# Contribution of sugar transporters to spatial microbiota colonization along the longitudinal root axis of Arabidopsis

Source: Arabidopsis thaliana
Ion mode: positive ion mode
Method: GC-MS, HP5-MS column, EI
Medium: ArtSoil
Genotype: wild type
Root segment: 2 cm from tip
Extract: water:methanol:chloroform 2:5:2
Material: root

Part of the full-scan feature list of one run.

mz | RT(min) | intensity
295.097 | 5.85 | 8.9e4
208.029 | 5.85 | 6.5e4
209.024 | 5.85 | 4.7e4
190.998 | 5.85 | 2.1e4
207.028 | 5.98 | 3.2e4
207.029 | 6.06 | 9.6e5
73.046 | 6.06 | 5.2e5
295.097 | 6.06 | 2.7e5
208.029 | 6.06 | 2.0e5
209.024 | 6.06 | 1.4e5
225.038 | 6.06 | 5.4e4
279.065 | 6.06 | 2.9e4
247.004 | 6.06 | 2.3e4
210.023 | 6.06 | 2.0e4
77.020 | 6.06 | 1.7e5
130.066 | 6.06 | 1.2e5
134.040 | 6.06 | 1.1e5
199.059 | 6.06 | 8.1e4
184.036 | 6.06 | 6.6e4
107.015 | 6.06 | 6.3e4
190.997 | 6.06 | 5.1e4
110.019 | 6.06 | 3.3e4
72.037 | 6.06 | 2.1e4
191.086 | 6.10 | 1.2e5
192.085 | 6.10 | 2.5e4
147.063 | 6.10 | 6.9e5
73.046 | 6.10 | 6.3e5
117.070 | 6.10 | 3.2e5
190.079 | 6.10 | 1.1e5
149.051 | 6.10 | 9.5e4
66.020 | 6.10 | 4.8e4
133.037 | 6.10 | 3.3e4
131.032 | 6.10 | 3.3e4
219.081 | 6.10 | 3.2e4
131.086 | 6.12 | 1.4e5
184.036 | 6.12 | 5.1e4
134.040 | 6.12 | 5.0e4
110.019 | 6.12 | 4.6e4
200.066 | 6.12 | 3.9e4
115.055 | 6.12 | 2.8e4
173.095 | 6.20 | 4.1e4
117.034 | 6.20 | 2.5e4
73.045 | 6.25 | 9.5e4
72.079 | 6.38 | 2.5e4
244.036 | 6.56 | 3.0e4
116.086 | 6.57 | 8.0e4
281.044 | 6.80 | 3.7e4
101.020 | 7.01 | 5.8e4
147.064 | 7.01 | 6.9e6
73.046 | 7.01 | 4.9e6
133.048 | 7.01 | 2.3e6
220.078 | 7.01 | 1.4e6
235.101 | 7.01 | 1.2e6
149.051 | 7.01 | 1.2e6
75.028 | 7.01 | 7.3e5
205.091 | 7.01 | 6.9e5
100.020 | 7.01 | 6.5e5
131.032 | 7.01 | 6.0e5
190.068 | 7.01 | 5.9e5
160.022 | 7.01 | 5.7e5
146.078 | 7.01 | 5.7e5
86.040 | 7.01 | 5.5e5
74.046 | 7.01 | 5.0e5
89.040 | 7.01 | 4.4e5
134.048 | 7.01 | 3.7e5
72.036 | 7.01 | 3.2e5
162.085 | 7.01 | 3.1e5
71.989 | 7.01 | 3.0e5
132.030 | 7.01 | 2.5e5
135.042 | 7.01 | 2.1e5
103.042 | 7.01 | 2.1e5
174.037 | 7.01 | 1.8e5
69.973 | 7.01 | 1.8e5
150.049 | 7.01 | 1.7e5
119.032 | 7.01 | 1.4e5
86.004 | 7.01 | 1.3e5
163.066 | 7.01 | 1.2e5
117.017 | 7.01 | 1.1e5
115.001 | 7.01 | 9.1e4
151.042 | 7.01 | 8.5e4
61.014 | 7.01 | 7.8e4
66.020 | 7.01 | 6.9e4
102.029 | 7.01 | 6.9e4
60.031 | 7.01 | 6.8e4
130.050 | 7.01 | 6.4e4
117.049 | 7.01 | 6.3e4
76.027 | 7.01 | 5.5e4
103.001 | 7.01 | 5.0e4
88.027 | 7.01 | 4.6e4
70.020 | 7.01 | 4.2e4
118.025 | 7.01 | 4.0e4
104.047 | 7.01 | 3.9e4
188.052 | 7.01 | 3.9e4
105.021 | 7.01 | 3.6e4
175.045 | 7.01 | 3.5e4
164.074 | 7.01 | 3.5e4
71.029 | 7.01 | 2.8e4
116.015 | 7.01 | 2.8e4
113.021 | 7.01 | 2.3e4
158.006 | 7.01 | 2.2e4
136.041 | 7.01 | 2.1e4
355.063 | 7.04 | 3.8e5
266.994 | 7.04 | 3.2e5
267.994 | 7.04 | 7.8e4
268.989 | 7.04 | 6.0e4
250.966 | 7.04 | 2.1e4
339.031 | 7.04 | 2.0e4
142.065 | 7.05 | 2.5e4
355.062 | 7.17 | 2.8e4
266.993 | 7.17 | 2.3e4
281.046 | 7.40 | 2.9e5
147.063 | 7.40 | 1.9e5
369.115 | 7.40 | 1.0e5
73.046 | 7.40 | 1.0e5
265.015 | 7.40 | 3.3e4
149.053 | 7.40 | 2.5e4
248.984 | 7.40 | 2.4e4
207.028 | 7.40 | 2.0e4
241.043 | 7.44 | 8.1e4
184.036 | 7.52 | 3.0e4
134.041 | 7.52 | 2.3e4
73.046 | 7.55 | 8.3e5
132.082 | 7.55 | 6.6e5
89.040 | 7.55 | 1.1e5
74.046 | 7.55 | 7.9e4
103.055 | 7.55 | 2.1e4
228.063 | 7.80 | 1.4e6
73.046 | 7.80 | 1.1e6
110.020 | 7.80 | 5.7e5
184.037 | 7.80 | 5.6e5
134.041 | 7.80 | 4.9e5
77.021 | 7.80 | 4.4e5
68.994 | 7.80 | 1.8e5
136.021 | 7.80 | 1.0e5
285.083 | 7.80 | 8.6e4
118.047 | 7.80 | 4.2e4
130.067 | 7.80 | 3.0e4
72.038 | 7.80 | 2.6e4
60.024 | 7.80 | 2.5e4
116.051 | 7.80 | 2.4e4
91.034 | 7.80 | 2.0e4
63.006 | 7.80 | 3.0e4
76.023 | 7.80 | 2.0e4
281.046 | 7.84 | 8.2e4
369.115 | 7.84 | 2.6e4
144.118 | 7.87 | 2.5e4
248.984 | 8.04 | 2.4e4
281.046 | 8.04 | 3.4e5
147.063 | 8.04 | 3.2e5
73.046 | 8.04 | 1.2e5
369.115 | 8.04 | 1.1e5
149.053 | 8.04 | 3.9e4
189.084 | 8.04 | 3.8e4
265.015 | 8.04 | 3.8e4
207.028 | 8.04 | 2.5e4
73.046 | 8.16 | 6.6e4
179.048 | 8.19 | 7.3e4
135.059 | 8.19 | 4.9e4
105.031 | 8.19 | 3.9e4
77.034 | 8.19 | 3.6e4
110.019 | 8.21 | 2.8e4
175.145 | 8.29 | 4.8e4
116.051 | 8.32 | 3.0e4
117.036 | 8.34 | 2.2e4
201.127 | 8.34 | 2.1e4
84.079 | 8.39 | 4.4e4
174.109 | 8.44 | 8.8e4
73.045 | 8.44 | 5.1e4
147.063 | 8.53 | 2.0e6
205.102 | 8.53 | 7.2e5
117.034 | 8.53 | 4.9e5
133.042 | 8.53 | 4.8e5
149.050 | 8.53 | 3.4e5
75.034 | 8.53 | 3.3e5
218.110 | 8.53 | 2.9e5
191.084 | 8.53 | 1.9e5
103.055 | 8.53 | 1.8e5
206.103 | 8.53 | 1.4e5
204.094 | 8.53 | 1.3e5
203.087 | 8.53 | 1.3e5
89.040 | 8.53 | 1.0e5
129.070 | 8.53 | 9.0e4
217.103 | 8.53 | 6.6e4
150.048 | 8.53 | 4.4e4
101.039 | 8.53 | 4.3e4
163.058 | 8.53 | 4.0e4
177.069 | 8.53 | 3.5e4
293.135 | 8.53 | 2.9e4
175.057 | 8.53 | 2.6e4
70.022 | 8.53 | 2.2e4
76.029 | 8.53 | 2.2e4
159.062 | 8.53 | 2.0e4
116.061 | 8.53 | 2.0e4
300.068 | 8.53 | 5.1e6
73.046 | 8.53 | 5.0e6
314.089 | 8.53 | 3.8e6
301.064 | 8.53 | 3.0e6
283.035 | 8.53 | 1.5e6
207.030 | 8.53 | 9.2e5
225.048 | 8.53 | 8.5e5
190.999 | 8.53 | 7.3e5
133.011 | 8.53 | 6.7e5
210.998 | 8.53 | 6.1e5
192.987 | 8.53 | 6.1e5
151.031 | 8.53 | 3.6e5
131.033 | 8.53 | 3.1e5
134.994 | 8.53 | 2.8e5
227.034 | 8.53 | 2.0e5
208.029 | 8.53 | 1.9e5
189.019 | 8.53 | 1.9e5
115.001 | 8.53 | 1.9e5
209.022 | 8.53 | 1.8e5
298.057 | 8.53 | 1.5e5
180.953 | 8.53 | 1.5e5
191.998 | 8.53 | 1.4e5
269.019 | 8.53 | 1.4e5
221.080 | 8.53 | 1.4e5
267.003 | 8.53 | 1.2e5
194.993 | 8.53 | 1.2e5
193.987 | 8.53 | 1.1e5
118.996 | 8.53 | 9.9e4
211.998 | 8.53 | 9.0e4
136.975 | 8.53 | 8.7e4
120.983 | 8.53 | 7.7e4
255.002 | 8.53 | 7.6e4
102.965 | 8.53 | 7.4e4
252.988 | 8.53 | 7.2e4
164.966 | 8.53 | 6.2e4
176.992 | 8.53 | 6.0e4
77.012 | 8.53 | 5.7e4
313.080 | 8.53 | 5.7e4
61.011 | 8.53 | 5.7e4
178.974 | 8.53 | 5.6e4
102.997 | 8.53 | 5.4e4
182.964 | 8.53 | 5.1e4
212.995 | 8.53 | 5.0e4
72.037 | 8.53 | 4.6e4
162.967 | 8.53 | 4.3e4
104.979 | 8.53 | 3.8e4
105.014 | 8.53 | 3.7e4
135.993 | 8.53 | 3.3e4
153.011 | 8.53 | 3.3e4
210.020 | 8.53 | 3.1e4
228.032 | 8.53 | 3.0e4
196.983 | 8.53 | 3.0e4
122.966 | 8.53 | 2.6e4
318.085 | 8.53 | 2.6e4
71.030 | 8.53 | 2.5e4
106.968 | 8.53 | 2.5e4
145.047 | 8.53 | 2.1e4
223.073 | 8.53 | 2.0e4
85.045 | 8.53 | 2.0e4
181.953 | 8.53 | 1.8e4
174.109 | 8.89 | 8.4e4
147.063 | 8.91 | 2.8e5
149.052 | 8.91 | 3.5e4
247.076 | 8.91 | 2.3e4
341.012 | 8.97 | 1.2e6
429.081 | 8.97 | 6.3e5
73.046 | 8.97 | 5.1e5
324.980 | 8.97 | 3.3e5
207.028 | 8.97 | 3.6e4
310.964 | 8.97 | 2.3e4
345.006 | 8.97 | 2.3e4
148.063 | 8.97 | 2.2e4
433.076 | 8.97 | 2.1e4
149.052 | 8.97 | 1.9e4
140.029 | 9.01 | 1.2e5
151.057 | 9.01 | 7.4e4
200.067 | 9.01 | 5.3e4
77.020 | 9.01 | 4.3e4
68.993 | 9.01 | 3.2e4
281.123 | 9.01 | 2.6e4
184.036 | 9.01 | 2.1e4
82.064 | 9.01 | 4.9e4
134.040 | 9.01 | 2.3e4
73.045 | 9.16 | 2.6e5
147.062 | 9.16 | 1.9e5
189.072 | 9.16 | 1.3e5
292.127 | 9.16 | 1.0e5
205.103 | 9.16 | 2.5e4
149.051 | 9.16 | 2.5e4
133.044 | 9.16 | 2.1e4
117.034 | 9.16 | 2.0e4
133.011 | 9.16 | 2.0e4
307.114 | 9.16 | 1.9e4
245.059 | 9.25 | 8.0e4
221.079 | 9.33 | 2.2e4
117.034 | 9.38 | 6.9e4
73.046 | 9.38 | 6.6e4
215.141 | 9.38 | 5.8e4
129.034 | 9.38 | 2.3e4
97.099 | 9.38 | 1.1e5
127.109 | 9.38 | 9.5e4
145.118 | 9.38 | 7.7e4
115.109 | 9.38 | 5.5e4
69.068 | 9.38 | 5.4e4
109.098 | 9.38 | 2.5e4
129.124 | 9.38 | 2.4e4
111.114 | 9.38 | 2.0e4
72.055 | 9.38 | 2.0e4
207.027 | 9.42 | 2.1e4
204.118 | 9.48 | 1.6e5
73.045 | 9.48 | 1.0e5
218.097 | 9.48 | 8.4e4
188.087 | 9.48 | 2.6e4
73.045 | 9.77 | 1.0e5
219.108 | 9.77 | 5.4e4
218.129 | 9.77 | 4.5e4
291.142 | 9.77 | 2.7e4
117.070 | 9.77 | 2.3e4
101.063 | 9.78 | 1.9e4
191.087 | 9.87 | 2.7e4
147.062 | 9.87 | 1.0e5
73.045 | 9.87 | 8.7e4
281.044 | 9.87 | 3.6e4
221.079 | 9.88 | 1.0e5
266.993 | 9.88 | 2.4e4
355.061 | 9.88 | 2.2e4
73.045 | 10.09 | 5.2e4
160.074 | 10.09 | 2.7e4
155.096 | 10.65 | 3.5e4
415.028 | 10.77 | 3.0e5
282.046 | 10.77 | 2.5e5
283.043 | 10.77 | 1.5e5
382.966 | 10.77 | 5.4e4
284.043 | 10.77 | 3.0e4
207.029 | 10.77 | 2.4e4
248.983 | 10.77 | 2.0e4
281.046 | 10.77 | 8.5e5
326.960 | 10.77 | 4.0e5
503.097 | 10.77 | 2.7e5
341.010 | 10.77 | 1.7e5
398.997 | 10.77 | 1.2e5
221.079 | 10.77 | 8.0e4
324.980 | 10.77 | 4.4e4
384.974 | 10.77 | 2.9e4
265.013 | 10.77 | 2.0e4
73.046 | 10.80 | 1.6e6
147.063 | 10.80 | 1.3e6
233.097 | 10.80 | 4.2e5
245.061 | 10.80 | 2.9e5
189.108 | 10.80 | 2.7e5
149.050 | 10.80 | 2.1e5
307.116 | 10.80 | 1.8e5
191.089 | 10.80 | 1.7e5
75.029 | 10.80 | 1.6e5
133.011 | 10.80 | 1.6e5
175.057 | 10.80 | 1.4e5
335.109 | 10.80 | 1.3e5
265.107 | 10.80 | 1.3e5
133.043 | 10.80 | 1.2e5
190.090 | 10.80 | 1.1e5
263.125 | 10.80 | 1.1e5
101.040 | 10.80 | 1.1e5
217.067 | 10.80 | 9.5e4
131.031 | 10.80 | 6.6e4
319.077 | 10.80 | 5.6e4
171.044 | 10.80 | 4.8e4
306.142 | 10.80 | 4.5e4
143.049 | 10.80 | 4.3e4
192.088 | 10.80 | 3.5e4
266.107 | 10.80 | 3.1e4
150.048 | 10.80 | 2.8e4
151.031 | 10.80 | 2.7e4
72.037 | 10.80 | 2.4e4
177.045 | 10.80 | 2.4e4
134.012 | 10.80 | 2.1e4
305.134 | 10.80 | 2.5e4
84.042 | 10.82 | 2.6e4
174.108 | 10.89 | 5.4e4
73.045 | 10.90 | 5.8e4
159.079 | 10.98 | 3.9e4
155.102 | 10.98 | 2.8e4
143.049 | 10.98 | 2.5e4
83.083 | 10.98 | 2.4e4
97.098 | 10.98 | 2.2e4
73.045 | 10.99 | 4.7e4
147.062 | 11.00 | 1.4e5
202.065 | 11.12 | 2.1e4
232.111 | 11.12 | 2.6e5
100.055 | 11.12 | 4.3e4
218.095 | 11.12 | 4.0e4
188.122 | 11.12 | 2.3e4
73.045 | 11.13 | 3.7e5
147.061 | 11.13 | 1.5e5
149.049 | 11.13 | 2.2e4
156.080 | 11.13 | 6.2e5
258.090 | 11.13 | 7.2e4
230.096 | 11.14 | 6.3e4
96.078 | 11.15 | 1.9e4
84.042 | 11.16 | 6.4e4
174.092 | 11.16 | 3.6e4
174.108 | 11.20 | 1.7e5
304.149 | 11.20 | 6.0e4
314.108 | 11.28 | 6.2e4
263.175 | 11.33 | 1.3e5
221.079 | 11.50 | 4.5e4
148.108 | 11.67 | 2.6e5
174.090 | 11.67 | 1.2e5
